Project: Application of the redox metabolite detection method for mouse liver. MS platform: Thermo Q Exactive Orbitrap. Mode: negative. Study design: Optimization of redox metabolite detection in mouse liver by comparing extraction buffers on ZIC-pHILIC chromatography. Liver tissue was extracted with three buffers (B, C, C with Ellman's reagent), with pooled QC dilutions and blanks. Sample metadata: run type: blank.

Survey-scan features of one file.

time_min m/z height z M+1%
0.03 325.184 1.1e7 1 20
0.03 311.169 9.6e6 1 18
0.03 339.200 6.1e6 1 20
0.03 265.148 4.3e6 1 12
0.03 297.153 2.6e6 1 15
0.03 293.179 8.3e5 - -
0.03 248.080 7.8e5 - -
0.03 421.227 4.9e5 - -
0.03 309.174 4.8e5 - -
0.03 353.201 2.6e5 - -
0.03 341.180 2.0e5 - -
0.03 242.176 2.0e5 - -
0.03 327.164 1.6e5 - -
0.03 337.206 1.6e5 - -
0.03 397.227 1.4e5 - -
0.03 323.169 1.4e5 - -
0.03 332.174 1.3e5 - -
0.08 84.991 6.4e5 - -
0.08 514.285 5.4e5 1 28
0.08 178.977 4.0e5 - -
0.08 162.983 3.2e5 - -
0.08 140.981 2.6e5 - -
0.08 524.976 1.7e5 - -
0.08 424.983 1.4e5 - -
0.08 496.274 1.2e5 1 28
0.16 115.077 1.2e6 - -
0.16 460.256 1.4e5 1 20
0.16 196.867 1.1e5 - -
0.18 624.975 3.0e5 1 11
0.18 394.968 1.5e5 - -
0.18 266.153 1.4e5 - -
0.18 225.797 1.3e5 - -
0.18 515.291 1.1e5 - -
0.18 112.986 3.5e6 - -
0.18 121.030 1.2e6 - -
0.18 114.937 5.6e5 - -
0.18 123.903 5.2e5 - -
0.18 115.041 5.1e5 - -
0.18 84.991 4.6e5 - -
0.18 212.836 3.1e5 - -
0.18 178.978 2.8e5 - -
0.18 132.869 2.3e5 - -
0.18 100.986 2.2e5 - -
0.18 905.992 1.9e5 - -
0.18 147.947 1.7e5 - -
0.18 724.972 1.6e5 - -
0.18 118.993 1.5e5 - -
0.18 496.277 1.1e5 1 34
0.21 135.972 4.9e5 - -
0.21 87.046 3.1e5 - -
0.21 223.799 2.5e5 - -
0.21 524.979 2.1e5 1 12
0.21 221.801 1.9e5 - -
0.21 146.026 1.4e5 - -
0.21 216.831 1.4e5 - -
0.21 87.009 1.4e5 - -
0.26 143.072 1.9e5 - -
0.28 121.030 1.2e6 - -
0.28 115.040 4.9e5 - -
0.28 101.061 3.7e5 1 8
0.28 185.155 2.5e5 - -
0.28 101.025 1.2e5 - -
0.31 177.041 8.2e5 1 6
0.31 89.025 7.3e5 - -
0.31 135.971 6.4e5 - -
0.31 129.092 4.9e5 - -
0.31 117.020 3.7e5 - -
0.31 111.009 3.0e5 - -
0.31 151.040 2.5e5 - -
0.31 138.020 2.1e5 - -
0.31 73.030 1.9e5 - -
0.31 135.045 1.8e5 - -
0.31 134.865 1.7e5 - -
0.31 128.035 1.5e5 - -
0.33 123.902 4.1e5 - -
0.33 96.960 1.8e5 - -
0.36 524.976 2.0e5 - -
0.36 394.966 1.6e5 - -
0.38 115.077 9.6e5 - -
0.41 91.022 9.5e5 - -
0.46 624.972 2.3e5 1 11
0.46 125.900 1.4e5 - -
0.48 514.285 2.5e5 1 29
0.48 524.976 1.8e5 - -
0.48 112.986 2.2e6 - -
0.48 394.966 4.4e5 1 16
0.48 114.936 2.9e5 - -
0.48 424.983 1.2e5 - -
0.48 496.275 1.1e5 - -
0.58 121.030 9.2e5 - -
0.58 135.945 4.7e5 - -
0.58 123.902 3.9e5 - -
0.58 140.981 1.6e5 - -
0.58 624.973 1.2e5 - -
0.60 514.286 1.7e5 1 33
0.61 125.900 1.3e5 - -
0.61 394.966 1.3e5 - -
0.71 135.945 4.8e5 - -
0.73 115.040 3.7e5 - -
0.79 115.076 7.7e5 - -
0.81 117.019 3.8e5 - -
0.81 101.061 3.0e5 - -
0.81 93.035 1.9e5 - -
0.84 89.024 6.6e5 1 5
0.84 125.900 1.1e5 - -
0.86 121.029 8.3e5 - -
0.86 165.020 4.2e5 - -
0.86 115.040 3.4e5 - -
0.86 96.977 1.2e5 - -
0.96 91.022 1.0e6 - -
0.96 100.986 2.1e5 - -
0.96 93.035 2.0e5 - -
0.99 135.945 4.8e5 1 4
1.11 91.022 9.5e5 - -
1.11 96.977 1.1e5 - -
1.16 94.981 3.3e6 - -
1.16 177.092 1.5e5 - -
1.18 514.284 1.1e5 1 36
1.19 112.986 1.7e6 - -
1.19 115.076 6.5e5 - -
1.19 135.945 4.3e5 - -
1.19 394.966 1.2e5 1 16
1.26 91.022 9.0e5 - -
1.29 94.981 3.3e6 - -
1.34 115.076 6.3e5 - -
1.36 155.002 1.1e5 - -
1.39 135.971 8.0e5 - -
1.39 89.024 6.7e5 - -
1.39 135.030 1.8e5 - -
1.39 99.009 1.2e5 - -
1.41 121.029 7.0e5 - -
1.41 514.284 1.3e5 1 41
1.43 394.965 1.0e5 1 12
1.44 96.977 1.2e5 - -
1.46 91.022 9.3e5 - -
1.46 100.986 2.2e5 - -
1.51 94.981 3.3e6 - -
1.51 99.009 1.1e5 - -
1.54 394.966 1.6e5 - -
1.54 514.284 1.3e5 1 28
1.59 94.981 3.6e6 - -
1.61 135.945 3.9e5 - -
1.61 95.980 2.1e5 - -
1.67 166.054 3.3e5 1 8
1.72 99.009 1.1e5 - -
1.74 94.981 3.5e6 - -
1.74 325.185 2.9e6 1 18
1.74 311.169 2.5e6 1 17
1.74 339.200 1.5e6 1 23
1.74 265.148 1.2e6 1 10
1.74 297.153 6.9e5 1 15
1.74 121.030 6.7e5 - -
1.74 115.076 6.2e5 - -
1.74 293.179 2.9e5 1 14
1.74 133.087 2.1e5 - -
1.74 248.080 1.9e5 - -
1.74 309.174 1.6e5 1 16
1.74 96.977 1.2e5 - -
1.74 421.227 1.1e5 - -
1.77 157.087 1.9e5 - -
1.77 129.056 1.7e5 - -
1.79 394.966 2.8e5 - -
1.82 135.945 3.7e5 - -
1.94 199.171 8.3e5 - -
1.94 89.024 5.4e5 - -
1.99 182.964 4.2e5 - -
2.02 394.966 3.4e5 1 15
2.14 112.986 1.4e6 - -
2.14 117.019 3.8e5 - -
2.16 394.965 1.1e5 1 16
2.27 115.076 5.4e5 - -
2.32 147.030 1.9e5 - -
2.34 129.092 3.0e5 - -
2.34 96.977 1.2e5 - -
2.37 91.022 8.7e5 - -
2.37 76.970 3.0e5 - -
2.37 93.035 1.9e5 - -
2.47 121.030 5.4e5 - -
2.49 172.958 5.7e5 - -
2.49 117.019 3.3e5 - -
2.52 115.076 5.8e5 - -
2.65 129.056 1.5e5 - -
2.65 154.948 1.5e5 - -
2.67 89.025 5.2e5 1 5
2.67 135.945 2.7e5 - -
2.67 100.986 2.2e5 - -
2.72 112.986 1.4e6 - -
2.72 265.148 1.1e6 1 13
2.72 121.030 6.2e5 - -
2.72 624.972 3.5e5 1 14
2.72 524.976 2.4e5 - -
2.72 115.040 2.3e5 - -
2.72 90.971 1.4e5 - -
2.72 724.967 1.3e5 - -
2.72 116.929 1.3e5 - -
2.72 96.978 1.2e5 - -
2.72 111.009 1.0e5 - -
2.72 514.285 1.0e5 1 34
2.75 135.945 2.6e5 - -
2.75 133.087 2.0e5 - -
